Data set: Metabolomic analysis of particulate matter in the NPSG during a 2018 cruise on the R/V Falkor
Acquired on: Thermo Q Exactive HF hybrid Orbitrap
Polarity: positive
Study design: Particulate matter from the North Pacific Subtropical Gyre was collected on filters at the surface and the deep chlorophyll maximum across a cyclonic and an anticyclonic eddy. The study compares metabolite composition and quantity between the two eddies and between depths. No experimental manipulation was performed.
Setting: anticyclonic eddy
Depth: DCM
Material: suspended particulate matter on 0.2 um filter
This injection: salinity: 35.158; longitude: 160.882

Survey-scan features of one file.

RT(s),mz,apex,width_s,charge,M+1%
361,329.196,5.3e4,5,-,-
361,127.112,5.1e4,49,-,-
361,110.105,4.3e4,9,-,-
362,190.108,2.0e5,145,-,-
362,149.014,4.9e4,8,-,-
362,147.081,5.6e4,18,-,-
362,188.092,4.8e4,14,-,-
364,139.087,5.8e4,11,-,-
364,240.123,5.3e4,92,-,-
364,271.191,5.2e4,7,-,-
366,152.082,6.1e4,16,-,-
366,60.064,4.4e4,6,-,-
368,143.107,5.3e4,27,-,-
368,418.280,5.2e4,24,-,-
368,153.102,5.0e4,16,-,-
369,221.117,6.2e4,80,-,-
369,117.103,4.7e4,11,-,-
369,346.259,4.6e4,5,-,-
370,127.076,2.7e5,191,-,-
370,186.944,6.8e4,74,-,-
370,299.185,6.3e4,11,-,-
370,223.097,5.5e4,16,-,-
370,96.089,5.4e4,37,-,-
370,420.223,5.4e4,15,-,-
370,147.984,4.8e4,18,-,-
370,256.155,4.4e4,11,-,-
371,111.044,1.7e5,454,-,-
371,167.071,1.5e5,423,-,-
371,294.155,7.9e4,131,-,-
371,191.089,6.5e4,14,-,-
371,268.155,6.1e4,27,-,-
371,313.143,5.1e4,5,-,-
371,259.154,5.0e4,27,-,-
371,409.263,4.9e4,16,-,-
371,406.208,4.8e4,15,-,-
371,140.079,4.7e4,9,-,-
372,208.116,5.8e4,14,-,-
372,362.181,5.2e4,18,-,-
372,161.133,5.2e4,23,-,-
372,172.133,5.1e4,10,-,-
372,126.092,4.8e4,22,-,-
373,228.131,7.9e4,67,-,-
373,247.167,5.5e4,28,-,-
373,149.060,5.5e4,22,-,-
373,87.056,5.0e4,30,-,-
373,232.191,4.8e4,6,-,-
374,276.196,2.1e5,449,-,-
374,243.123,1.9e5,429,-,-
374,135.081,1.3e5,451,-,-
374,176.092,1.1e5,26,-,-
374,133.101,9.6e4,144,-,-
374,143.070,7.9e4,323,-,-
374,187.144,7.2e4,159,-,-
374,243.159,5.7e4,28,-,-
374,354.051,5.6e4,8,-,-
374,267.122,5.2e4,8,-,-
374,149.014,4.8e4,9,-,-
374,315.301,4.6e4,10,-,-
375,176.128,8.2e4,21,-,-
375,106.066,6.6e4,127,-,-
375,338.181,6.2e4,58,-,-
375,159.117,5.7e4,44,-,-
375,142.123,5.7e4,51,-,-
375,218.102,5.3e4,13,-,-
376,225.079,7.2e4,16,-,-
376,325.164,5.3e4,10,-,-
378,143.107,4.8e4,20,-,-
378,157.170,4.2e4,11,-,-
379,140.079,5.5e4,10,-,-
380,241.107,1.1e5,423,-,-
380,101.108,5.1e4,30,-,-
380,83.086,5.1e4,10,-,-
381,244.118,5.7e4,20,-,-
381,223.097,5.3e4,16,-,-
382,153.102,5.0e4,20,-,-
383,186.113,2.1e5,79,-,-
383,112.051,1.3e5,29,-,-
383,88.040,5.1e4,32,-,-
383,110.105,4.5e4,13,-,-
383,151.075,1.2e5,450,-,-
383,317.160,5.4e4,22,-,-
383,139.086,5.4e4,24,-,-
383,295.190,5.2e4,11,-,-
384,71.050,5.4e4,14,-,-
384,446.275,4.4e4,10,-,-
385,225.021,5.3e4,15,-,-
386,283.283,5.6e4,45,-,-
386,113.071,5.0e4,15,-,-
386,313.045,4.6e4,7,-,-
387,120.973,7.7e4,103,-,-
387,271.190,6.4e4,18,-,-
388,141.054,6.5e4,40,-,-
389,75.100,5.6e4,33,-,-
390,198.113,6.7e4,49,-,-
391,171.121,4.1e4,8,-,-
392,141.031,5.8e4,14,-,-
392,149.014,4.5e4,20,-,-
393,184.097,6.0e4,82,-,-
393,93.041,5.8e4,16,-,-
393,136.076,5.3e4,8,-,-
394,209.085,2.3e5,19,-,-
394,216.123,8.6e4,210,-,-
394,147.984,5.1e4,18,-,-
394,127.050,5.0e4,9,-,-
394,188.092,4.5e4,6,-,-
394,158.081,2.1e5,30,-,-
394,454.265,6.0e4,34,-,-
394,200.128,4.8e4,7,-,-
394,98.097,4.3e4,9,-,-
395,139.050,2.8e5,34,-,-
395,248.186,5.7e4,17,-,-
395,119.069,5.3e4,6,-,-
395,172.133,5.0e4,26,-,-
396,173.081,6.2e4,125,-,-
396,147.081,5.1e4,24,-,-
396,165.062,5.1e4,7,-,-
396,222.149,5.0e4,13,-,-
398,135.030,1.6e5,17,-,-
398,190.013,6.7e4,15,-,-
399,213.112,1.8e5,360,-,-
399,200.112,1.6e5,17,-,-
399,328.086,1.5e5,12,-,-
399,325.088,1.5e5,13,-,-
399,138.028,9.1e4,23,-,-
399,256.079,9.0e4,15,-,-
399,156.052,8.2e4,17,-,-
399,202.108,7.4e4,127,-,-
399,153.041,5.6e4,6,-,-
399,244.118,5.1e4,12,-,-
399,113.071,4.8e4,5,-,-
399,167.118,4.2e4,5,-,-
400,197.115,2.5e5,15,-,-
400,216.107,9.6e4,17,-,-
400,110.035,7.1e4,13,-,-
400,151.035,6.5e4,119,-,-
400,299.185,5.8e4,18,-,-
400,329.159,5.2e4,4,-,-
403,232.118,6.1e4,75,-,-
404,155.070,1.9e5,435,-,-
404,250.129,1.2e5,279,-,-
404,215.164,1.2e5,409,-,-
404,225.207,9.0e4,281,-,-
404,214.107,7.3e4,132,-,-
404,446.275,5.6e4,18,-,-
404,227.091,5.4e4,6,-,-
404,289.165,5.3e4,22,-,-
404,159.117,5.0e4,11,-,-
405,283.283,5.6e4,16,-,-
405,124.038,5.5e4,13,-,-
406,64.017,6.7e4,44,-,-
406,101.108,5.0e4,28,-,-
406,268.154,5.0e4,12,-,-
408,83.050,7.1e4,176,-,-
408,353.237,6.7e4,27,-,-
408,175.112,5.7e4,46,-,-
408,87.056,5.6e4,61,-,-
408,288.217,5.2e4,12,-,-
409,168.069,1.0e5,14,-,-
409,199.042,7.3e4,36,-,-
409,317.160,5.3e4,47,-,-
409,466.265,5.1e4,10,-,-
409,113.071,4.9e4,36,-,-
410,168.102,1.3e5,101,-,-
410,149.100,1.1e5,17,-,-
410,172.116,8.2e4,137,-,-
410,136.076,6.4e4,8,-,-
410,295.190,5.7e4,21,-,-
410,358.222,5.6e4,33,-,-
410,140.107,5.3e4,14,-,-
410,142.086,5.1e4,19,-,-
410,117.103,4.5e4,26,-,-
411,166.086,2.4e5,22,-,-
411,203.092,6.9e4,126,-,-
411,329.159,5.5e4,66,-,-
411,169.069,5.2e4,18,-,-
412,292.139,8.4e4,404,-,-
412,354.051,6.1e4,49,-,-
412,271.117,5.7e4,7,-,-
412,284.150,5.6e4,9,-,-
412,223.097,5.4e4,21,-,-
412,143.067,5.3e4,21,-,-
412,222.149,4.9e4,9,-,-
412,362.181,4.7e4,14,-,-
414,183.029,1.2e5,52,-,-
414,206.139,8.6e4,24,-,-
414,165.062,6.4e4,12,-,-
414,354.099,5.6e4,15,-,-
414,244.191,5.6e4,32,-,-
414,234.077,5.2e4,13,-,-
414,247.167,4.9e4,14,-,-
414,153.102,4.8e4,18,-,-
414,101.079,4.3e4,5,-,-
414,313.000,6.9e4,31,-,-
414,237.112,5.4e4,19,-,-
414,313.045,5.1e4,9,-,-
414,462.270,4.8e4,10,-,-
414,200.092,4.7e4,5,-,-
415,299.185,4.4e4,6,-,-
417,300.181,6.1e4,66,-,-
417,119.069,4.9e4,10,-,-
